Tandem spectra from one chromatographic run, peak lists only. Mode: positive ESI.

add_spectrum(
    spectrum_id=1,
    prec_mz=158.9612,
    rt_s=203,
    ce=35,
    x=np.array([97.070, 101.002, 107.033, 114.925, 117.078, 118.018, 129.007]),
    abundance=np.array([100, 3, 21, 20, 81, 10, 9])
)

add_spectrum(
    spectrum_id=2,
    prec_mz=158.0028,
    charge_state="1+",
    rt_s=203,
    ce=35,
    x=np.array([95.037, 97.023, 107.132, 114.059, 115.009, 116.993, 118.066, 128.944]),
    abundance=np.array([3, 52, 29, 3, 9, 100, 6, 5])
)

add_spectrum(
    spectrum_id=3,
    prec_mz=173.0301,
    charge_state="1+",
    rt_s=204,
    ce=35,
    x=np.array([132.059, 150.034]),
    abundance=np.array([100, 2])
)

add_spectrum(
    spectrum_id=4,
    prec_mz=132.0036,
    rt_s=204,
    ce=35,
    x=np.array([88.110, 91.126, 104.062, 114.127, 122.008]),
    abundance=np.array([100, 3, 28, 2, 2])
)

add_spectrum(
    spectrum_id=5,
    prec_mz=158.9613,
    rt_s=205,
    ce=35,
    x=np.array([97.063, 101.060, 107.059, 112.981, 114.936, 117.044, 118.022, 129.068]),
    abundance=np.array([100, 3, 21, 2, 21, 78, 10, 9])
)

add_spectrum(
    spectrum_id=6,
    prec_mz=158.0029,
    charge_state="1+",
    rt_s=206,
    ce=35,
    x=np.array([95.100, 97.028, 107.039, 114.996, 117.041, 118.067, 129.009]),
    abundance=np.array([4, 52, 26, 8, 100, 5, 5])
)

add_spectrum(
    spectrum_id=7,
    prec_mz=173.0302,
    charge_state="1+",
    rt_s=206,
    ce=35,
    x=np.array([132.175, 149.879]),
    abundance=np.array([100, 2])
)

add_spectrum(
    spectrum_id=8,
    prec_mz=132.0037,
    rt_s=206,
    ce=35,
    x=np.array([88.085, 91.049, 104.048]),
    abundance=np.array([100, 3, 29])
)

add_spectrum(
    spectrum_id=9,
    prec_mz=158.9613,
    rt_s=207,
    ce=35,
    x=np.array([97.074, 101.032, 107.028, 114.948, 117.049, 118.004, 129.011]),
    abundance=np.array([100, 3, 14, 18, 61, 10, 8])
)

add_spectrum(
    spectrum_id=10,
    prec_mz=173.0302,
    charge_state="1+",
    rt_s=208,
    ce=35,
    x=np.array([131.108, 132.080, 149.923]),
    abundance=np.array([5, 100, 2])
)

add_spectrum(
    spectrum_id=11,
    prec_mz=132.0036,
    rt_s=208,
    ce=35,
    x=np.array([88.076, 91.098, 104.142]),
    abundance=np.array([100, 2, 27])
)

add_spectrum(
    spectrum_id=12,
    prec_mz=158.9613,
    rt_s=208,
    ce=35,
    x=np.array([97.023, 101.084, 107.019, 115.024, 117.033, 117.995, 128.994]),
    abundance=np.array([100, 3, 22, 18, 92, 10, 8])
)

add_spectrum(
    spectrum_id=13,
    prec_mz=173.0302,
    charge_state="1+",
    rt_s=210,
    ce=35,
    x=np.array([132.154, 149.931]),
    abundance=np.array([100, 2])
)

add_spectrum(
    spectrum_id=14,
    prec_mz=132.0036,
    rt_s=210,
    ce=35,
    x=np.array([88.049, 91.035, 104.072]),
    abundance=np.array([100, 3, 26])
)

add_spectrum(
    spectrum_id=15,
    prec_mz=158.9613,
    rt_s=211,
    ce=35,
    x=np.array([97.044, 101.071, 107.054, 114.944, 117.082, 117.990, 128.997]),
    abundance=np.array([100, 3, 18, 19, 69, 10, 8])
)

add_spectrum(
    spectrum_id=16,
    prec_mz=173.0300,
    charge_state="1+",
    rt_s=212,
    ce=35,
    x=np.array([127.054, 132.080, 149.893]),
    abundance=np.array([2, 100, 4])
)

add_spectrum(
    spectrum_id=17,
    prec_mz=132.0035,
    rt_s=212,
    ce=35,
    x=np.array([88.077, 104.077, 114.113]),
    abundance=np.array([100, 28, 2])
)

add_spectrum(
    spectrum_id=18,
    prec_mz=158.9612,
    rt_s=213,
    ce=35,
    x=np.array([97.046, 101.054, 107.043, 115.044, 117.068, 118.015, 129.033]),
    abundance=np.array([100, 3, 25, 17, 93, 9, 7])
)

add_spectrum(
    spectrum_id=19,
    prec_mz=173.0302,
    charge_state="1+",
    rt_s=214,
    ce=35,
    x=np.array([132.050, 150.041]),
    abundance=np.array([100, 3])
)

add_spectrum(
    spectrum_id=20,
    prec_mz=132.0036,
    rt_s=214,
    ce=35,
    x=np.array([88.055, 104.098]),
    abundance=np.array([100, 29])
)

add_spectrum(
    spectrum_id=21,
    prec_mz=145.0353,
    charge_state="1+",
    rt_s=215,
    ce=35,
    x=np.array([104.104, 122.033]),
    abundance=np.array([100, 12])
)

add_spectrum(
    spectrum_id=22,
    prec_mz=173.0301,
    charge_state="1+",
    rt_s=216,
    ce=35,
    x=np.array([132.085, 149.812]),
    abundance=np.array([100, 4])
)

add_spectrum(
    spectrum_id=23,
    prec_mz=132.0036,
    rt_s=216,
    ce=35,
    x=np.array([88.035, 91.128, 104.073]),
    abundance=np.array([100, 3, 28])
)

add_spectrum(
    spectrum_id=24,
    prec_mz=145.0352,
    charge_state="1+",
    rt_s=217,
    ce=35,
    x=np.array([104.087, 122.044]),
    abundance=np.array([100, 8])
)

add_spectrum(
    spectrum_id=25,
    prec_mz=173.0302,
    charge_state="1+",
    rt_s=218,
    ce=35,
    x=np.array([132.068, 150.089]),
    abundance=np.array([100, 2])
)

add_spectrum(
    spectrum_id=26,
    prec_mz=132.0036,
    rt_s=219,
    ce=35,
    x=np.array([88.081]),
    abundance=np.array([100])
)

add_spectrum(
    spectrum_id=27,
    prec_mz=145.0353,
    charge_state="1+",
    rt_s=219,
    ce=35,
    x=np.array([104.051, 122.078]),
    abundance=np.array([100, 10])
)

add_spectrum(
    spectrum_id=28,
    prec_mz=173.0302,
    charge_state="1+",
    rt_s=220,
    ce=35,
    x=np.array([130.971, 132.048, 149.981]),
    abundance=np.array([8, 100, 3])
)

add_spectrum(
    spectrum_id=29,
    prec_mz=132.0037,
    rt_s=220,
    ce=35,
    x=np.array([88.085, 91.117, 104.049, 114.105]),
    abundance=np.array([100, 2, 30, 2])
)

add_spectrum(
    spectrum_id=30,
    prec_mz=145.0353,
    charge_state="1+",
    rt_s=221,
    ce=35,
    x=np.array([104.073, 122.030]),
    abundance=np.array([100, 10])
)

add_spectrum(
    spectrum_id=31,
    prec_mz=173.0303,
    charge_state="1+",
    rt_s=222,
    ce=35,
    x=np.array([132.083, 149.946]),
    abundance=np.array([100, 2])
)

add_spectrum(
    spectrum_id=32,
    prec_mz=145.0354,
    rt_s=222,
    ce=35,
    x=np.array([104.070, 121.993]),
    abundance=np.array([100, 11])
)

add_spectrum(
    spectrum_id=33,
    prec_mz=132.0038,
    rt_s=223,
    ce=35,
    x=np.array([88.086, 104.047, 122.039]),
    abundance=np.array([100, 26, 2])
)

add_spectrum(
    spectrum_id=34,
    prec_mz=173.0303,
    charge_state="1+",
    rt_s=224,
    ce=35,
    x=np.array([132.055, 149.905]),
    abundance=np.array([100, 3])
)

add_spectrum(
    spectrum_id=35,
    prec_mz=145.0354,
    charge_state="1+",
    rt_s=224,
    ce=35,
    x=np.array([104.076, 122.018]),
    abundance=np.array([100, 10])
)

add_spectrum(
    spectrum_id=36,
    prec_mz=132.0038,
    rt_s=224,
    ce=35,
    x=np.array([88.084, 104.088, 114.098]),
    abundance=np.array([100, 24, 2])
)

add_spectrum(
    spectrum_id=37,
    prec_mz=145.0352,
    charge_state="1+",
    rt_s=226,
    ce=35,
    x=np.array([102.041, 104.114, 105.043, 122.041]),
    abundance=np.array([3, 100, 3, 10])
)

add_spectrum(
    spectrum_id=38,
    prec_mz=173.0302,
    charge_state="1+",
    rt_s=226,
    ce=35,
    x=np.array([132.074, 149.955]),
    abundance=np.array([100, 3])
)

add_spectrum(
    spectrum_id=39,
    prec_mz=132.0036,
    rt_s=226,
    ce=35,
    x=np.array([88.046, 91.056, 104.085, 122.064]),
    abundance=np.array([100, 3, 28, 2])
)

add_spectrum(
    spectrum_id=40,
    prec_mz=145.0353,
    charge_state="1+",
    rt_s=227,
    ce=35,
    x=np.array([102.126, 104.059, 105.115, 122.042]),
    abundance=np.array([3, 100, 2, 10])
)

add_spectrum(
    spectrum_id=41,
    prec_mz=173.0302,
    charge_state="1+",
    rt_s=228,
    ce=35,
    x=np.array([114.017, 125.099, 127.124, 132.889, 142.945, 145.146, 149.928, 155.120, 161.009, 164.120]),
    abundance=np.array([4, 2, 62, 4, 48, 5, 100, 11, 4, 3])
)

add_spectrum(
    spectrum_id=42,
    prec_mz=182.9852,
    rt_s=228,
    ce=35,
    x=np.array([142.131]),
    abundance=np.array([100])
)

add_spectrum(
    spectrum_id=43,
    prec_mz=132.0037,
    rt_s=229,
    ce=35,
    x=np.array([88.080, 91.069, 104.067]),
    abundance=np.array([100, 3, 27])
)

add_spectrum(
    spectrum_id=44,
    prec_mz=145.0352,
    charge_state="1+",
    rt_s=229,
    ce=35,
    x=np.array([102.084, 104.083, 105.141, 121.982]),
    abundance=np.array([3, 100, 3, 10])
)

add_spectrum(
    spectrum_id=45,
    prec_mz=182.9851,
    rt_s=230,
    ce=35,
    x=np.array([141.989]),
    abundance=np.array([100])
)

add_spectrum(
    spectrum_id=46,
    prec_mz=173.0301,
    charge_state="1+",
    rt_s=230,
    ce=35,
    x=np.array([114.080, 115.140, 122.128, 127.033, 132.891, 136.106, 142.988, 144.995, 149.910, 155.051, 161.182]),
    abundance=np.array([5, 4, 2, 59, 4, 2, 53, 6, 100, 7, 8])
)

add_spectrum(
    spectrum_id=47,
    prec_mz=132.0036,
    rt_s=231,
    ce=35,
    x=np.array([88.109, 104.059, 114.064]),
    abundance=np.array([100, 27, 2])
)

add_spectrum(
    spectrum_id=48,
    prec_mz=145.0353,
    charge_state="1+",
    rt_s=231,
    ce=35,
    x=np.array([102.048, 104.106, 105.098, 122.002]),
    abundance=np.array([3, 100, 2, 11])
)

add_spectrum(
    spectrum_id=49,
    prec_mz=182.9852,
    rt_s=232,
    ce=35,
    x=np.array([141.960]),
    abundance=np.array([100])
)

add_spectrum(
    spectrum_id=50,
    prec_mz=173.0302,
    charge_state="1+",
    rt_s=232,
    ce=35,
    x=np.array([132.056, 149.986]),
    abundance=np.array([100, 3])
)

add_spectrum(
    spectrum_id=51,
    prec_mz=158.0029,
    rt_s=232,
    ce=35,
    x=np.array([107.024, 114.087, 117.032]),
    abundance=np.array([28, 3, 100])
)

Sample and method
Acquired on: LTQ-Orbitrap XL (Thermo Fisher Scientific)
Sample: blank or medium control
Study: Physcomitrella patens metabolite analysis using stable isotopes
